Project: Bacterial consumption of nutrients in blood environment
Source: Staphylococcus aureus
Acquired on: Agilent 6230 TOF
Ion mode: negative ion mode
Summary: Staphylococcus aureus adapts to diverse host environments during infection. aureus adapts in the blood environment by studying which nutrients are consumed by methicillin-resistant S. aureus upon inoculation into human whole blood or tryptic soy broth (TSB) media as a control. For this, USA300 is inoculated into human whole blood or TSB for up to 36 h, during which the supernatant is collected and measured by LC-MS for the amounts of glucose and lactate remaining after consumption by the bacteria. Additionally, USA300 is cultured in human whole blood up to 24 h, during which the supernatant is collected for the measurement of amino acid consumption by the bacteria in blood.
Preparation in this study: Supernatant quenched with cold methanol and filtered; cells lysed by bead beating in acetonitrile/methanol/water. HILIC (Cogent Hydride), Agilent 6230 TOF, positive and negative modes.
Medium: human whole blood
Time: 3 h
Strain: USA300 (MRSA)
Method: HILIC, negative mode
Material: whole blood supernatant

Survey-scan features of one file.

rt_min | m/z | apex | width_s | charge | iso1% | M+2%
10.19 | 260.998 | 1.3e4 | 10 | - | - | -
10.19 | 344.961 | 8.3e3 | 12 | - | - | -
10.19 | 296.979 | 8.1e3 | 9 | - | - | -
10.19 | 480.132 | 7.7e3 | 21 | - | - | -
10.19 | 412.946 | 6.6e3 | 10 | - | - | -
10.19 | 638.817 | 6.4e3 | 84 | - | - | -
10.21 | 239.017 | 3.0e4 | 12 | - | - | -
10.21 | 649.512 | 2.4e4 | 68 | 1 | 52 | -
10.21 | 177.064 | 9.0e3 | 85 | - | - | -
10.21 | 276.975 | 7.6e3 | 11 | - | - | -
10.21 | 211.969 | 7.5e3 | 11 | - | - | -
10.23 | 266.935 | 1.1e4 | 23 | - | - | -
10.23 | 206.959 | 6.9e3 | 33 | - | - | -
10.23 | 174.957 | 6.9e3 | 23 | - | - | -
10.23 | 792.855 | 6.6e3 | 59 | - | - | -
10.23 | 496.907 | 6.4e3 | 8 | - | - | -
10.23 | 334.925 | 6.1e3 | 31 | - | - | -
10.24 | 364.086 | 2.5e4 | 25 | - | - | -
10.24 | 322.086 | 7.5e3 | 36 | - | - | -
10.24 | 194.097 | 7.4e3 | 15 | - | - | -
10.26 | 105.960 | 8.6e3 | 119 | - | - | -
10.26 | 174.961 | 7.4e3 | 5 | - | - | -
10.28 | 207.087 | 1.1e4 | 40 | - | - | -
10.29 | 240.088 | 1.6e4 | 113 | - | - | -
10.29 | 575.327 | 1.2e4 | 69 | - | - | -
10.29 | 211.973 | 7.9e3 | 8 | - | - | -
10.29 | 66.000 | 6.5e3 | 92 | - | - | -
10.29 | 629.380 | 6.3e3 | 32 | - | - | -
10.31 | 145.971 | 2.4e4 | 95 | - | - | -
10.31 | 214.959 | 6.5e3 | 7 | - | - | -
10.33 | 496.306 | 7.8e3 | 49 | - | - | -
10.34 | 253.094 | 1.8e4 | 36 | - | - | -
10.34 | 1022.614 | 8.0e3 | 13 | - | - | -
10.34 | 340.228 | 7.3e3 | 8 | - | - | -
10.34 | 846.726 | 6.6e3 | 102 | - | - | -
10.36 | 90.128 | 1.2e4 | 10 | - | - | -
10.36 | 338.867 | 1.0e4 | 118 | - | - | -
10.36 | 778.740 | 8.7e3 | 88 | - | - | -
10.36 | 815.475 | 7.2e3 | 69 | - | - | -
10.36 | 726.736 | 6.5e3 | 42 | - | - | -
10.36 | 162.943 | 6.5e3 | 23 | - | - | -
10.36 | 735.452 | 6.4e3 | 32 | - | - | -
10.38 | 813.469 | 3.4e4 | 66 | - | - | -
10.38 | 144.922 | 1.9e4 | 85 | - | - | -
10.38 | 495.302 | 1.8e4 | 54 | - | - | -
10.38 | 270.077 | 1.0e4 | 13 | - | - | -
10.38 | 312.170 | 9.9e3 | 99 | - | - | -
10.38 | 224.997 | 7.4e3 | 5 | - | - | -
10.38 | 522.321 | 7.4e3 | 58 | - | - | -
10.38 | 747.493 | 6.7e3 | 56 | - | - | -
10.38 | 712.754 | 6.1e3 | 117 | - | - | -
10.39 | 151.050 | 2.9e4 | 110 | - | - | -
10.39 | 385.939 | 6.5e3 | 105 | - | - | -
10.41 | 1065.925 | 8.5e3 | 76 | 1 | 51 | -
10.41 | 196.025 | 6.2e3 | 26 | - | - | -
10.43 | 814.473 | 2.2e4 | 62 | - | - | -
10.43 | 220.946 | 1.4e4 | 13 | - | - | -
10.43 | 254.905 | 1.3e4 | 114 | - | - | -
10.43 | 326.186 | 8.2e3 | 78 | - | - | -
10.43 | 497.302 | 7.8e3 | 60 | - | - | -
10.43 | 794.721 | 6.9e3 | 36 | - | - | -
10.46 | 111.856 | 1.1e4 | 11 | - | - | -
10.46 | 490.817 | 8.9e3 | 110 | - | - | -
10.46 | 1037.999 | 8.2e3 | 11 | - | - | -
10.48 | 626.791 | 1.1e4 | 101 | - | - | -
10.48 | 132.917 | 9.3e3 | 71 | - | - | -
10.48 | 856.750 | 7.1e3 | 105 | - | - | -
10.49 | 406.855 | 1.1e4 | 103 | - | - | -
10.49 | 762.765 | 9.2e3 | 89 | - | - | -
10.49 | 351.091 | 8.5e3 | 33 | - | - | -
10.49 | 242.021 | 8.3e3 | 126 | - | - | -
10.49 | 251.101 | 6.6e3 | 9 | - | - | -
10.49 | 214.956 | 6.6e3 | 14 | - | - | -
10.51 | 198.949 | 9.8e3 | 21 | - | - | -
10.51 | 300.072 | 7.1e3 | 38 | - | - | -
10.53 | 270.074 | 7.6e3 | 14 | - | - | -
10.53 | 256.952 | 6.3e3 | 36 | - | - | -
10.54 | 223.073 | 1.3e4 | 9 | - | - | -
10.54 | 264.108 | 7.8e3 | 17 | - | - | -
10.54 | 193.083 | 7.3e3 | 96 | - | - | -
10.54 | 628.792 | 6.8e3 | 96 | - | - | -
10.56 | 234.099 | 1.2e4 | 29 | - | - | -
10.58 | 332.992 | 9.7e3 | 15 | - | - | -
10.58 | 331.002 | 9.7e3 | 38 | - | - | -
10.58 | 544.829 | 6.1e3 | 79 | - | - | -
10.59 | 269.085 | 3.3e4 | 21 | - | - | -
10.59 | 484.869 | 2.4e4 | 108 | - | - | -
10.59 | 474.842 | 1.1e4 | 94 | - | - | -
10.59 | 694.778 | 9.8e3 | 98 | - | - | -
10.59 | 271.076 | 8.4e3 | 24 | - | - | -
10.59 | 830.750 | 6.5e3 | 71 | - | - | -
10.61 | 223.077 | 1.7e4 | 6 | - | - | -
10.63 | 286.068 | 8.3e3 | 8 | - | - | -
10.64 | 636.818 | 1.7e4 | 116 | - | - | -
10.64 | 310.115 | 1.2e4 | 18 | - | - | -
10.64 | 307.068 | 8.7e3 | 21 | - | - | -
10.66 | 378.102 | 3.2e4 | 18 | - | - | -
10.69 | 155.005 | 9.5e3 | 49 | - | - | -
10.69 | 224.995 | 7.1e3 | 10 | - | - | -
10.69 | 362.940 | 6.3e3 | 62 | - | - | -
10.71 | 176.843 | 1.2e4 | 93 | - | - | -
10.71 | 226.050 | 9.1e3 | 39 | - | - | -
10.71 | 251.100 | 6.7e3 | 34 | - | - | -
10.74 | 704.804 | 1.3e4 | 102 | - | - | -
10.74 | 198.950 | 1.1e4 | 20 | - | - | -
10.74 | 265.940 | 9.4e3 | 101 | - | - | -
10.74 | 225.059 | 6.9e3 | 41 | - | - | -
10.76 | 552.857 | 2.0e4 | 98 | - | - | -
10.76 | 266.935 | 1.3e4 | 33 | - | - | -
10.76 | 542.829 | 1.1e4 | 91 | - | - | -
10.76 | 780.747 | 6.2e3 | 6 | - | - | -
10.78 | 219.939 | 7.1e3 | 9 | - | - | -
10.79 | 213.940 | 2.3e4 | 16 | - | - | -
10.79 | 409.180 | 6.6e3 | 10 | - | - | -
10.81 | 772.790 | 9.7e3 | 83 | - | - | -
10.81 | 196.023 | 6.4e3 | 7 | - | - | -
10.83 | 696.778 | 8.1e3 | 73 | - | - | -
10.84 | 476.842 | 6.8e3 | 72 | - | - | -
10.86 | 272.079 | 7.3e3 | 36 | - | - | -
10.86 | 251.097 | 6.7e3 | 8 | - | - | -
10.86 | 706.801 | 6.4e3 | 61 | - | - | -
10.88 | 301.065 | 1.3e4 | 38 | - | - | -
10.88 | 313.089 | 8.9e3 | 13 | - | - | -
10.88 | 672.848 | 7.1e3 | 47 | - | - | -
10.88 | 1055.867 | 6.4e3 | 51 | - | - | -
10.88 | 256.900 | 6.3e3 | 40 | - | - | -
10.91 | 324.891 | 6.3e3 | 58 | - | - | -
10.93 | 580.311 | 1.5e4 | 8 | - | - | -
10.93 | 296.978 | 1.0e4 | 92 | - | - | -
10.93 | 214.959 | 8.1e3 | 24 | - | - | -
10.94 | 90.124 | 1.3e4 | 7 | - | - | -
10.94 | 506.062 | 7.1e3 | 8 | - | - | -
10.96 | 194.974 | 2.1e4 | 105 | - | - | -
10.96 | 213.948 | 1.7e4 | 9 | - | - | -
10.96 | 454.049 | 1.1e4 | 7 | - | - | -
10.96 | 226.047 | 1.1e4 | 26 | - | - | -
10.96 | 217.936 | 1.0e4 | 57 | - | - | -
10.96 | 522.033 | 9.7e3 | 9 | - | - | -
10.96 | 292.072 | 8.0e3 | 9 | - | - | -
10.96 | 300.077 | 6.5e3 | 5 | - | - | -
10.98 | 370.087 | 2.7e4 | 8 | - | - | -
10.98 | 438.075 | 1.4e4 | 8 | - | - | -
10.98 | 386.058 | 1.1e4 | 10 | - | - | -
10.98 | 454.046 | 1.1e4 | 9 | - | - | -
10.98 | 250.129 | 9.8e3 | 23 | - | - | -
10.98 | 590.023 | 7.0e3 | 8 | - | - | -
10.98 | 296.038 | 6.7e3 | 5 | - | - | -
10.98 | 574.049 | 6.3e3 | 6 | - | - | -
10.99 | 310.114 | 2.3e4 | 8 | - | - | -
10.99 | 220.940 | 1.8e4 | 48 | - | - | -
10.99 | 264.109 | 1.2e4 | 10 | - | - | -
11.01 | 262.910 | 8.9e3 | 75 | - | - | -
11.01 | 219.943 | 7.4e3 | 14 | - | - | -
11.01 | 260.909 | 7.3e3 | 71 | - | - | -
11.03 | 620.843 | 1.7e4 | 90 | - | - | -
11.03 | 225.059 | 6.8e3 | 16 | - | - | -
11.03 | 332.090 | 6.3e3 | 6 | - | - | -
11.04 | 194.101 | 1.9e4 | 13 | - | - | -
11.04 | 279.076 | 1.9e4 | 22 | - | - | -
11.04 | 610.816 | 1.1e4 | 87 | - | - | -
11.04 | 211.084 | 8.7e3 | 7 | - | - | -
11.06 | 1053.862 | 6.2e3 | 48 | - | - | -
11.08 | 182.987 | 1.3e4 | 118 | - | - | -
11.08 | 235.035 | 6.1e3 | 13 | - | - | -
11.08 | 302.000 | 6.1e3 | 21 | - | - | -
11.09 | 536.883 | 2.1e4 | 81 | - | - | -
11.11 | 1021.647 | 1.1e4 | 13 | - | - | -
11.11 | 256.953 | 8.1e3 | 37 | - | - | -
11.11 | 160.954 | 7.0e3 | 76 | - | - | -
11.11 | 840.774 | 6.9e3 | 52 | - | - | -
11.13 | 90.129 | 1.4e4 | 13 | - | - | -
11.13 | 198.949 | 8.8e3 | 5 | - | - | -
11.13 | 746.788 | 8.4e3 | 67 | - | - | -
11.14 | 468.895 | 2.5e4 | 73 | - | - | -
11.14 | 213.945 | 1.8e4 | 10 | - | - | -
11.14 | 339.219 | 1.2e4 | 8 | - | - | -
11.14 | 225.054 | 6.5e3 | 12 | - | - | -
11.16 | 580.310 | 1.6e4 | 7 | 1 | 30 | -
11.16 | 296.040 | 8.0e3 | 8 | - | - | -
11.16 | 648.297 | 6.3e3 | 8 | - | - | -
11.18 | 400.908 | 3.3e4 | 106 | - | - | -
11.19 | 300.064 | 6.2e3 | 14 | - | - | -
11.21 | 223.044 | 1.8e4 | 33 | - | - | -
11.21 | 283.008 | 1.2e4 | 32 | - | - | -
11.21 | 522.035 | 8.2e3 | 5 | - | - | -
11.23 | 370.087 | 2.9e4 | 7 | 1 | 20 | -
11.23 | 438.075 | 1.4e4 | 6 | - | - | -
11.23 | 454.050 | 9.4e3 | 8 | - | - | -
11.23 | 292.074 | 7.7e3 | 8 | - | - | -
11.23 | 386.059 | 7.5e3 | 8 | - | - | -
11.23 | 590.021 | 7.3e3 | 6 | - | - | -
11.23 | 574.049 | 6.7e3 | 6 | - | - | -
11.23 | 274.175 | 6.4e3 | 7 | - | - | -
11.23 | 214.957 | 6.2e3 | 14 | - | - | -
11.24 | 342.163 | 2.0e4 | 10 | - | - | -
11.24 | 506.063 | 9.1e3 | 8 | - | - | -
11.26 | 136.862 | 2.1e4 | 49 | - | - | -
11.26 | 63.984 | 8.3e3 | 139 | - | - | -
11.28 | 154.977 | 2.4e4 | 9 | - | - | -
11.28 | 1038.001 | 8.6e3 | 17 | - | - | -
